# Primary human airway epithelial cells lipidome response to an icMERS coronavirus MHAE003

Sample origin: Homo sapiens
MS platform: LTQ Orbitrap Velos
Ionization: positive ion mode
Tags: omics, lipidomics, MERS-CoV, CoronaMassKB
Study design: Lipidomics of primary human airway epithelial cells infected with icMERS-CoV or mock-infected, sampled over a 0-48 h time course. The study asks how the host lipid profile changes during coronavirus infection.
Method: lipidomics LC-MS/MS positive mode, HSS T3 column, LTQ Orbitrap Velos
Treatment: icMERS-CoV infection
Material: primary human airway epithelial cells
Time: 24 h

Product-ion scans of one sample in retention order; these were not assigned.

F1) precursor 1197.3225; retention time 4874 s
strong (>30%): 1112.670 1136.476 1139.230 1162.306 1164.322 1169.749 1179.323
medium (5-30%): 307.090 592.816 742.922 772.901 1012.128 1050.990 1088.236 1127.094 1137.091 1138.116 1179.987

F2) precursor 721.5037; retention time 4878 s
strong (>30%): 184.067 595.388 702.729 703.799 704.812
medium (5-30%): 465.472 580.712 597.594 636.181 637.241 646.872 660.958 661.704 662.882 663.797 677.546 685.712 686.653

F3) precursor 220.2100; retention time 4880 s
strong (>30%): 160.039 160.957 203.253
medium (5-30%): 146.107 150.101 179.214
weak (<5%): 140.179 174.175

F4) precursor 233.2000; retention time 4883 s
strong (>30%): 173.017 215.201 216.184
medium (5-30%): 174.000 175.105 177.185 191.176 218.021
weak (<5%): 132.172 159.169

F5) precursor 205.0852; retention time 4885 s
strong (>30%): 149.046 163.080
medium (5-30%): 121.133 147.034 147.906 163.951 187.160 188.205
weak (<5%): 104.137 122.149 123.129 135.118

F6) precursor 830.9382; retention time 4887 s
strong (>30%): 830.939
weak (<5%): 830.537 830.608 830.680 831.187 831.259 831.331 831.405

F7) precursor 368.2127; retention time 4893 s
strong (>30%): 132.070
medium (5-30%): 350.242 351.241
weak (<5%): 308.110

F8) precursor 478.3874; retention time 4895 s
strong (>30%): 322.914 360.838 419.851
medium (5-30%): 263.900 304.903 418.855
weak (<5%): 167.993

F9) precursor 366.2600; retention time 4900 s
strong (>30%): 154.120
medium (5-30%): 93.937 102.998 107.005 109.101 129.047 182.174 185.859 225.925 268.300 284.298 348.210

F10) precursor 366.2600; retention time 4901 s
strong (>30%): 154.163 348.319 349.310
medium (5-30%): 212.260 268.330 279.203 281.236 306.144 307.222 308.275 309.142 320.392 324.323 331.355 338.414 344.693 350.248 357.917

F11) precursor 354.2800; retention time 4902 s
strong (>30%): 103.076 175.081 337.286
medium (5-30%): 118.138

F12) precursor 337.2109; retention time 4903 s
strong (>30%): 319.284
medium (5-30%): 123.066 135.179 179.128 225.220 237.214 249.177 253.040 263.290 265.250 277.263 279.201 283.208 291.302 293.146 301.280 309.372 320.185

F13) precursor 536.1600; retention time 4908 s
strong (>30%): 149.044 281.050 299.061 415.035 417.856
medium (5-30%): 167.055 221.083 223.063 225.042 239.094 302.908 320.918 322.914 341.017 344.975 358.843 359.027 476.869

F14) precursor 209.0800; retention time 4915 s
strong (>30%): 149.003 167.045 191.059
medium (5-30%): 152.112 192.142
weak (<5%): 163.154 165.216 166.214

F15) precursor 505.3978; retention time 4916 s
strong (>30%): 487.506
medium (5-30%): 174.165 281.172 361.307 391.998 417.313 420.199 421.285 423.132 445.225 446.231 447.391 448.414 463.432 464.314 469.391 488.466 496.964

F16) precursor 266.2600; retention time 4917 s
strong (>30%): 166.134 167.167 180.234 194.203 209.179
medium (5-30%): 127.129 140.166 151.171 152.135 153.049 154.145 169.159 195.180 208.167 224.151 248.212 249.302
weak (<5%): 141.140

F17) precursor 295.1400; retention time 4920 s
strong (>30%): 238.237 277.248 278.267
medium (5-30%): 138.148 140.173 178.227 180.206 181.185 182.186 196.189 220.267 235.238 237.251 239.177 253.240
weak (<5%): 139.066 141.125 223.255

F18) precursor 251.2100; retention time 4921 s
strong (>30%): 154.090 233.154
medium (5-30%): 98.079 124.056 139.057 153.112 179.125 180.120 191.098 193.187 194.124 234.238

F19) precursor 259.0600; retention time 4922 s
strong (>30%): 162.124 185.051 199.166 200.176 202.153 229.161 241.290 242.217
medium (5-30%): 98.124 118.091 169.845 196.151 201.232 203.201 214.102 215.129 217.096 231.234

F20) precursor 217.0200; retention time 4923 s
strong (>30%): 155.165 157.115 158.121 176.004 199.150
medium (5-30%): 115.147 116.125 129.120 141.110 147.126 173.069 175.188 189.089 198.198 200.203
weak (<5%): 110.099 121.078 194.118

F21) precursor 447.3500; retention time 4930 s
strong (>30%): 149.023
medium (5-30%): 109.101 135.113 218.892 224.138 235.140 298.981 320.085 361.024 380.183 387.679 404.176

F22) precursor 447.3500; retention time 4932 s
strong (>30%): 141.081 289.148 307.243
medium (5-30%): 85.082 99.091 149.025 235.218 387.213 430.504 431.208
weak (<5%): 362.231 389.247

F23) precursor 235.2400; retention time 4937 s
strong (>30%): 118.115
medium (5-30%): 132.128 136.141 138.060 153.092 175.104 178.161 193.022 217.226

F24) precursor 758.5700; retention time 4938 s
strong (>30%): 184.084 281.058 503.115 740.847
medium (5-30%): 341.066 355.174 364.392 429.141 504.267 617.692 698.442 699.629 700.629 740.039 741.812
weak (<5%): 282.202 392.406 673.470

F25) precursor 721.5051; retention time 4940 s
strong (>30%): 183.980 595.504 597.547 663.638 702.764 703.755 704.664
medium (5-30%): 185.118 579.574 580.730 606.774 623.684 637.082 660.822 661.559 662.563 676.401 677.669

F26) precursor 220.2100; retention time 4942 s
strong (>30%): 160.110 161.116 164.182 178.170 192.241 202.177 203.171
medium (5-30%): 108.118 136.138 137.081 148.157 149.082 162.143 177.137 179.070 182.003 184.218 186.208

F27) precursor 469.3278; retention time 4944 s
strong (>30%): 385.291 409.259 411.440 451.449 452.353
medium (5-30%): 185.062 213.057 329.229 351.335 357.386 381.204 384.349 387.143 423.270 427.408 433.378 450.808 460.949

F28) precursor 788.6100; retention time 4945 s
strong (>30%): 184.022 552.783 603.605 771.044
medium (5-30%): 185.020 703.213 728.864 730.755 770.124 771.977
weak (<5%): 727.944

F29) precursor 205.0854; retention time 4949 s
strong (>30%): 149.069 162.941 187.220 188.142
medium (5-30%): 105.105 121.085 137.084 146.151 146.991 163.957 177.200
weak (<5%): 144.181

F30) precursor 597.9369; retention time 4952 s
strong (>30%): 513.345 537.734 540.484 579.469 580.460 581.568
medium (5-30%): 255.096 311.194 408.339 485.413 500.965 504.517 512.651 538.701 539.588 553.395 562.581 569.545
